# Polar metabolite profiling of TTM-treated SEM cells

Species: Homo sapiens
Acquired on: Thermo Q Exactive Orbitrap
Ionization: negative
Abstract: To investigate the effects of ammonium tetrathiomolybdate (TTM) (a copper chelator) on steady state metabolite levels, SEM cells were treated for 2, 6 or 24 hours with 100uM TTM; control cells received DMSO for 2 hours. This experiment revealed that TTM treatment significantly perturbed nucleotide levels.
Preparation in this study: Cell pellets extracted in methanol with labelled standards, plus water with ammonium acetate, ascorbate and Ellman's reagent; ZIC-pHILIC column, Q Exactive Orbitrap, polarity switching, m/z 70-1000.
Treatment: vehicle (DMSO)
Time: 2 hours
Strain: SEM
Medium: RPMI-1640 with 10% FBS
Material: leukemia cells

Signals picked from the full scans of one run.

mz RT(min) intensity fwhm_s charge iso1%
115.003 10.63 1.2e7 14 - -
128.035 10.63 5.2e6 31 - -
363.001 10.65 1.0e8 15 1 11
362.005 10.65 2.5e7 14 - -
319.011 10.65 1.8e7 12 1 10
349.022 10.65 1.4e7 17 1 12
318.015 10.65 4.5e6 12 - -
192.051 10.67 1.3e7 12 1 8
422.038 10.67 7.3e6 12 1 17
236.041 10.67 4.4e6 13 1 9
179.056 10.71 2.8e7 14 1 7
94.980 10.71 1.1e7 12 - -
170.993 10.71 1.1e7 12 1 8
505.987 10.74 4.0e7 18 1 12
393.067 10.74 6.2e6 15 1 16
315.035 10.74 3.5e6 14 1 16
119.035 10.76 7.1e6 12 - -
198.004 10.76 7.0e6 15 1 7
247.045 10.76 5.5e6 14 - -
321.046 10.76 3.8e6 15 1 14
217.035 10.78 3.3e7 16 1 9
393.011 10.82 8.6e7 22 1 13
392.015 10.82 2.2e7 22 - -
311.061 10.82 1.8e7 15 1 12
379.032 10.82 1.1e7 16 1 15
565.048 10.86 5.8e6 14 1 19
191.019 10.88 2.5e7 14 1 8
136.033 10.88 1.7e7 10 1 2
351.037 10.88 9.4e6 17 1 13
407.027 10.88 5.8e6 12 1 15
135.030 10.90 4.1e8 17 1 5
207.014 10.90 1.1e8 20 1 8
94.980 10.90 1.1e7 20 - -
75.009 10.90 6.7e6 5 - -
423.022 10.92 3.1e8 17 1 13
422.026 10.92 7.6e7 17 - -
261.024 10.92 4.4e6 19 1 15
273.025 10.98 9.7e6 15 1 13
415.036 10.98 5.9e6 23 1 14
279.035 10.99 6.8e6 17 1 10
176.020 11.01 4.5e6 10 - -
104.035 11.03 3.5e6 12 - -
309.046 11.07 6.6e6 15 1 14
105.019 11.09 4.9e7 10 - -
221.030 11.09 5.3e6 20 - -
163.025 11.15 1.8e7 7 - -
153.997 11.17 1.4e7 73 - -
75.009 11.17 8.3e6 9 - -
249.025 11.17 4.7e6 22 1 9
305.051 11.17 4.3e6 33 - -
182.009 11.19 5.4e6 22 1 8
341.072 11.21 5.7e6 14 1 13
136.033 11.23 8.1e6 13 - -
149.009 11.25 3.8e6 5 - -
263.021 11.27 1.0e7 6 1 8
304.995 11.27 5.6e6 12 1 9
335.006 11.29 7.3e7 15 1 10
334.010 11.29 1.9e7 15 - -
75.009 11.30 1.6e7 15 1 3
72.993 11.30 8.3e6 15 1 3
118.998 11.32 3.8e8 15 1 3
246.990 11.32 1.5e8 13 1 7
245.993 11.32 3.6e7 13 - -
203.000 11.32 4.4e6 12 - -
149.009 11.34 7.8e6 14 1 6
280.960 11.34 6.4e6 12 - -
358.938 11.34 5.8e6 12 1 11
291.016 11.44 3.9e6 19 - -
94.980 11.46 9.6e6 5 - -
335.042 11.46 6.9e6 17 1 12
303.035 11.46 4.3e6 14 1 15
165.040 11.48 2.8e7 5 - -
88.988 11.48 1.5e7 4 - -
337.022 11.52 1.7e7 12 1 10
425.038 11.52 5.7e6 12 1 16
279.035 11.54 6.1e6 13 1 11
336.025 11.54 4.4e6 12 - -
88.988 11.56 2.4e8 5 - -
209.030 11.56 3.8e7 20 1 7
427.053 11.56 5.7e6 14 1 18
147.030 11.56 3.6e6 30 1 7
263.021 11.58 1.3e7 6 1 8
304.995 11.58 1.0e7 13 1 9
88.988 11.60 3.9e8 9 - -
165.040 11.60 6.5e7 13 1 5
233.011 11.60 6.4e6 18 1 6
397.043 11.60 3.6e6 16 1 12
307.011 11.62 4.8e7 14 1 8
306.015 11.62 1.2e7 15 - -
277.000 11.62 7.9e6 15 1 9
179.019 11.62 7.8e6 23 1 6
148.954 11.64 1.5e7 7 - -
90.992 11.64 3.9e6 19 - -
132.995 11.65 3.9e6 16 - -
298.916 11.67 3.0e7 15 - -
89.991 11.67 9.3e6 10 - -
94.980 11.67 7.5e6 8 - -
204.979 11.67 5.2e6 14 1 5
220.939 11.71 7.7e7 18 1 4
148.954 11.71 1.8e7 11 1 2
88.988 11.73 4.1e8 13 - -
482.961 11.75 1.3e7 19 1 11
232.046 11.87 1.3e7 15 1 8
115.003 11.87 4.5e6 14 1 5
191.019 11.89 5.0e7 42 1 6
219.014 11.89 1.1e7 21 1 8
276.036 11.89 4.9e6 15 1 8
88.988 11.91 2.1e8 11 - -
94.980 11.91 9.2e6 9 - -
248.041 12.01 4.1e7 14 1 9
204.051 12.01 2.1e7 14 1 7
105.019 12.02 5.0e6 12 - -
153.997 12.04 1.7e7 9 - -
481.977 12.04 4.1e6 18 1 12
221.030 12.10 2.3e7 14 1 8
88.988 12.12 1.3e8 18 - -
135.030 12.18 1.9e7 28 - -
105.019 12.18 5.6e6 147 - -
233.011 12.18 4.8e6 8 - -
207.014 12.18 4.6e6 19 1 9
249.025 12.28 1.0e7 15 1 9
175.024 12.28 3.6e6 25 1 8
320.034 12.38 3.9e6 15 - -
153.997 12.40 3.3e7 20 - -
319.030 12.44 3.1e7 15 - -
197.986 12.46 6.4e7 27 1 8
153.997 12.46 3.8e7 13 1 6
133.014 12.46 4.6e6 15 1 6
106.996 12.50 7.5e6 24 1 7
123.999 12.50 4.6e6 22 1 7
203.019 12.55 6.0e6 14 1 8
117.019 12.59 7.9e6 14 - -
135.030 12.61 1.3e7 14 - -
129.019 12.61 5.0e6 18 1 5
307.030 12.63 2.3e7 17 1 11
201.004 12.63 3.6e6 15 1 8
349.041 12.73 1.2e7 14 1 13
309.046 12.73 4.0e6 27 1 11
521.982 12.73 3.5e6 21 - -
135.030 12.75 9.8e6 8 - -
116.983 12.79 5.8e6 11 - -
337.041 12.81 2.3e7 18 1 12
94.980 12.81 1.2e7 202 - -
189.004 12.83 3.8e7 14 1 7
135.030 12.87 1.9e7 33 - -
279.052 12.87 3.8e6 9 - -
116.983 12.93 8.1e6 17 1 3
197.009 12.95 4.9e6 19 1 9
307.030 13.09 1.7e7 33 1 12
231.014 13.11 1.8e7 17 1 10
159.030 13.11 1.3e7 15 1 6
163.025 13.19 4.2e6 28 1 6
277.020 13.21 2.2e7 15 1 10
279.052 13.30 1.4e7 4 - -
364.991 13.30 4.5e6 5 1 15
320.062 13.60 2.5e7 15 1 12
302.051 13.60 1.0e7 15 1 12
157.014 13.76 4.5e6 13 1 7
135.030 14.13 9.0e6 18 - -
173.104 14.43 4.9e6 24 1 7
194.906 14.54 6.9e6 67 - -
135.030 14.60 1.2e7 26 - -
259.009 14.98 3.6e6 14 1 9
271.009 15.10 1.3e7 18 1 11
135.030 15.28 1.8e7 8 - -
410.960 15.38 3.7e6 24 - -
172.958 15.53 6.3e6 146 - -
135.030 15.97 1.3e7 32 - -
364.991 16.21 4.0e6 5 1 18
135.030 16.43 2.7e7 4 - -
364.991 16.43 1.4e7 5 1 14
88.988 16.43 7.4e6 5 - -
94.980 16.56 1.1e7 12 - -
94.980 16.60 1.1e7 12 - -
172.958 16.62 7.6e6 27 - -
364.991 16.72 1.9e7 7 1 14
279.052 16.72 1.2e7 7 1 9
165.040 16.72 9.6e6 12 1 6
88.988 16.72 6.7e6 8 - -
396.960 16.72 6.6e6 12 1 16
309.063 16.72 5.5e6 7 1 10
105.019 16.72 3.7e6 31 - -
135.030 16.92 2.3e7 12 - -
364.991 16.92 9.0e6 8 - -
165.040 16.92 6.5e6 16 1 5
279.052 16.92 6.0e6 8 - -
88.988 16.94 4.7e6 7 - -
172.958 17.38 8.4e6 72 - -
94.980 17.40 1.2e7 11 - -
364.991 17.46 4.0e6 7 - -
94.980 17.68 1.1e7 13 - -
394.965 17.70 8.1e7 5 1 16
135.030 17.70 3.1e7 5 1 5
279.052 17.70 2.7e7 6 - -
364.990 17.70 1.3e7 5 1 15
165.040 17.70 1.0e7 5 1 4
309.063 17.70 1.0e7 8 - -
306.985 17.70 9.3e6 5 1 12
153.997 17.70 7.8e6 10 - -
278.056 17.70 7.2e6 11 - -
94.981 17.74 1.1e7 5 - -
153.997 17.92 3.9e6 16 - -
394.965 18.20 4.9e7 5 1 16
153.997 18.20 6.2e6 18 - -
364.990 18.20 5.5e6 4 1 15
165.040 18.20 3.6e6 4 1 5
100.986 18.30 2.0e7 7 - -
80.011 18.32 4.9e6 7 - -
135.030 18.34 9.2e6 7 - -
140.978 18.34 5.4e6 6 - -
364.990 18.34 4.0e6 5 1 12
144.975 18.34 3.9e6 5 - -
166.957 18.36 1.8e7 7 - -
80.012 18.39 7.0e6 9 1 4
400.867 18.45 8.3e7 23 - -
312.914 18.45 7.2e6 24 1 5
162.960 18.47 1.6e8 29 - -
206.949 18.47 7.2e6 28 1 4
202.952 18.47 5.3e6 26 - -
269.958 18.47 4.0e6 26 - -
166.957 18.49 2.8e7 8 - -
718.762 18.49 5.7e6 21 1 12
80.012 18.51 8.5e6 9 - -
930.691 18.51 4.5e6 18 1 11
228.931 18.53 1.4e8 26 1 3
334.896 18.53 8.5e7 24 1 3
294.903 18.53 6.6e7 24 1 3
268.924 18.53 4.5e7 25 1 3
100.985 18.53 4.3e7 36 - -
347.885 18.53 2.2e7 20 1 5
367.881 18.53 1.9e7 20 - -
140.978 18.53 9.1e6 22 - -
144.975 18.53 7.0e6 31 - -
272.921 18.53 3.9e6 25 - -
401.871 18.53 3.8e6 23 - -
188.939 18.55 4.9e7 28 1 3
96.988 18.55 4.3e6 11 - -
122.967 18.57 5.2e7 31 1 1
506.831 18.57 1.8e7 22 1 8
612.798 18.57 1.6e7 21 - -
184.968 18.57 1.2e7 32 - -
546.823 18.57 1.1e7 21 1 7
824.727 18.57 8.7e6 18 - -
440.860 18.59 3.2e7 22 1 6
80.012 18.62 8.1e6 21 - -
171.960 18.62 7.5e6 20 - -
277.924 18.62 7.2e6 24 - -
343.896 18.62 4.5e6 22 1 6
145.983 18.62 4.2e6 29 - -
94.980 18.74 9.4e6 50 - -
135.030 18.78 4.0e6 10 - -
162.960 18.85 5.7e7 7 - -
350.870 18.91 4.6e6 16 - -
416.841 18.91 3.7e6 17 1 6
116.959 18.93 4.7e6 7 - -
244.905 18.99 1.2e7 23 1 3
310.877 18.99 6.6e6 21 - -
204.913 19.01 1.4e7 22 1 2
178.934 19.01 8.6e6 25 1 2
138.941 19.03 5.9e6 15 1 2
153.997 19.07 4.3e6 28 - -
135.030 19.07 4.1e6 8 - -
160.949 19.11 4.4e6 22 1 3
116.959 19.13 1.1e7 25 1 1
220.887 19.13 8.9e6 19 1 2
260.879 19.13 5.9e6 20 1 3
182.931 19.13 5.6e6 25 - -
139.975 19.13 4.5e6 27 - -
326.851 19.13 4.0e6 21 1 4
94.980 19.26 1.0e7 6 - -
135.030 19.56 4.1e6 34 - -
94.980 19.66 9.1e6 6 - -
